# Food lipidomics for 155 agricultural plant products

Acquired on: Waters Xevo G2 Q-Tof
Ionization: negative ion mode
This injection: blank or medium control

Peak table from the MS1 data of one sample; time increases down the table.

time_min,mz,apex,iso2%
5.02,299.203,4.9e2,-
5.02,143.863,1.5e2,-
5.03,201.801,2.1e2,-
5.03,187.941,2.2e2,-
5.03,430.629,1.6e2,-
5.03,220.848,1.3e2,-
5.04,134.036,2.7e2,-
5.04,119.943,2.1e2,-
5.04,107.025,3.7e2,-
5.04,255.825,3.3e2,-
5.04,146.965,2.7e2,-
5.04,671.464,2.6e2,-
5.04,299.869,1.4e2,-
5.06,119.024,2.0e2,-
5.06,134.039,2.3e2,-
5.06,137.007,1.4e2,-
5.07,199.805,4.4e2,-
5.07,116.026,1.6e2,-
5.07,187.862,2.9e2,-
5.08,146.876,2.0e2,-
5.08,243.899,1.8e2,-
5.09,123.056,2.0e2,-
5.09,263.893,1.6e2,-
5.09,216.874,1.5e2,-
5.09,148.056,3.2e2,-
5.09,100.933,1.5e2,-
5.10,146.968,3.8e2,-
5.10,695.476,3.4e2,-
5.10,146.964,4.8e2,-
5.11,187.858,3.3e2,-
5.11,199.800,2.4e2,-
5.11,320.711,4.9e2,-
5.11,216.907,2.3e2,-
5.12,191.020,1.9e2,-
5.12,169.879,1.6e2,-
5.13,601.521,4.6e2,-
5.13,259.817,2.4e2,-
5.13,139.002,2.3e2,-
5.14,162.896,3.3e2,-
5.14,124.052,4.6e2,-
5.14,611.569,3.5e2,-
5.14,428.631,2.8e2,-
5.14,148.052,2.6e2,-
5.14,430.634,2.6e2,-
5.15,324.714,4.8e2,-
5.15,648.583,1.9e2,-
5.15,648.567,2.8e2,-
5.16,119.025,2.5e2,-
5.16,695.467,3.1e2,-
5.16,199.810,2.5e2,-
5.16,297.868,2.5e2,-
5.16,216.918,1.5e2,-
5.17,121.043,2.0e2,-
5.17,107.027,3.1e2,-
5.17,134.035,2.2e2,-
5.17,199.805,4.8e2,-
5.17,146.968,3.3e2,-
5.18,142.882,3.7e2,-
5.18,263.887,2.4e2,-
5.19,223.840,2.1e2,-
5.19,100.931,1.9e2,-
5.19,160.843,5.0e2,-
5.20,142.878,5.6e2,-
5.21,111.010,3.0e2,-
5.21,199.811,3.5e2,-
5.21,321.906,1.2e2,-
5.22,671.464,2.7e2,-
5.22,259.820,2.6e2,-
5.22,216.911,2.2e2,-
5.22,697.484,1.4e2,-
5.22,255.820,4.4e2,-
5.23,146.964,2.9e2,-
5.23,139.002,2.0e2,-
5.23,124.050,1.3e2,-
5.23,144.881,3.8e2,-
5.24,191.023,4.2e2,-
5.24,189.860,2.6e2,-
5.24,223.834,3.1e2,-
5.24,130.041,2.6e2,-
5.24,134.030,1.2e2,-
5.25,146.967,4.6e2,-
5.25,162.834,3.0e2,-
5.25,243.901,2.4e2,-
5.25,937.536,2.1e2,-
5.25,136.052,2.9e2,-
5.25,146.877,1.4e2,-
5.25,299.870,2.2e2,-
5.25,696.476,1.5e2,-
5.26,181.936,3.2e2,-
5.26,430.620,1.4e2,-
5.26,299.204,3.9e2,-
5.26,107.026,3.3e2,-
5.27,107.023,2.0e2,-
5.27,160.845,3.4e2,-
5.27,137.030,2.2e2,-
5.27,324.717,3.5e2,-
5.29,120.055,2.1e2,-
5.29,136.048,2.0e2,-
5.29,699.479,1.4e2,-
5.29,191.019,3.6e2,-
